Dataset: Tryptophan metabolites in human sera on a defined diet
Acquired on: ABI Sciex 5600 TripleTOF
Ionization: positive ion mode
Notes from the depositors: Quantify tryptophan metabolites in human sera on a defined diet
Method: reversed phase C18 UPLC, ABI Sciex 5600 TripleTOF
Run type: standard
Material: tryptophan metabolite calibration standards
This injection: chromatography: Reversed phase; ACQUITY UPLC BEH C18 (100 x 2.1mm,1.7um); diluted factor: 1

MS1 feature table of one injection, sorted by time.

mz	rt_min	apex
203.076	10.16	2.5e2
151.091	10.31	2.3e2
56.052	10.35	2.9e2
126.975	10.39	1.2e3
239.264	10.39	3.3e2
142.980	10.39	2.7e2
140.001	10.39	2.5e2
277.075	10.43	3.3e4
279.072	10.43	1.3e4
236.194	10.43	4.0e2
213.170	10.47	1.0e3
244.220	10.50	8.3e2
69.999	10.50	5.1e2
55.011	10.50	4.0e2
84.003	10.50	3.9e2
97.962	10.58	3.5e2
124.976	10.62	1.9e3
335.169	10.62	1.1e3
352.356	10.62	7.0e2
100.965	10.62	7.0e2
391.335	10.62	6.7e2
279.192	10.62	5.6e2
117.969	10.62	5.5e2
217.130	10.62	5.3e2
140.083	10.62	4.4e2
123.066	10.62	4.3e2
241.281	10.62	4.1e2
90.515	10.62	3.8e2
175.996	10.62	3.7e2
131.982	10.62	3.6e2
128.983	10.62	3.6e2
108.090	10.62	3.4e2
279.128	10.62	3.4e2
162.015	10.62	3.3e2
275.197	10.62	3.1e2
99.958	10.62	2.9e2
101.950	10.62	2.9e2
125.974	10.62	2.9e2
114.102	10.62	2.8e2
213.134	10.62	2.8e2
128.086	10.62	2.8e2
127.052	10.62	2.8e2
129.984	10.62	2.7e2
191.126	10.62	2.6e2
258.918	10.62	2.5e2
123.091	10.62	2.5e2
100.084	10.62	2.4e2
103.965	10.62	2.4e2
234.119	10.62	2.3e2
393.348	10.62	2.3e2
167.935	10.62	2.2e2
261.142	10.81	5.2e2
290.305	10.96	8.6e2
98.970	11.00	1.5e3
115.974	11.00	1.2e3
126.976	11.00	1.1e3
122.108	11.00	1.0e3
97.972	11.00	8.5e2
149.038	11.00	6.7e2
173.097	11.00	5.3e2
215.148	11.00	4.3e2
219.200	11.00	4.0e2
84.966	11.00	3.8e2
101.972	11.00	3.4e2
161.029	11.00	2.9e2
205.109	11.00	2.9e2
145.969	11.00	2.5e2
129.065	11.00	2.5e2
273.199	11.00	2.5e2
125.979	11.00	2.5e2
220.205	11.00	2.5e2
133.943	11.00	2.4e2
209.964	11.00	2.3e2
155.097	11.00	2.3e2
138.000	11.00	2.3e2
223.123	11.00	2.2e2
139.124	11.00	2.2e2
192.160	11.19	3.3e2
237.175	11.19	2.4e2
242.313	11.27	5.9e2
97.974	11.39	4.5e2
310.277	11.42	9.3e2
126.974	11.42	8.8e2
145.945	11.42	7.4e2
143.974	11.42	6.0e2
100.965	11.42	5.8e2
136.075	11.42	4.6e2
208.967	11.42	3.2e2
190.954	11.42	3.1e2
205.110	11.42	3.1e2
130.063	11.42	3.0e2
262.890	11.42	3.0e2
140.083	11.42	2.9e2
251.155	11.42	2.6e2
147.129	11.42	2.5e2
188.076	11.42	2.4e2
215.115	11.42	2.4e2
234.119	11.42	2.4e2
337.207	11.42	2.3e2
234.012	11.42	2.3e2
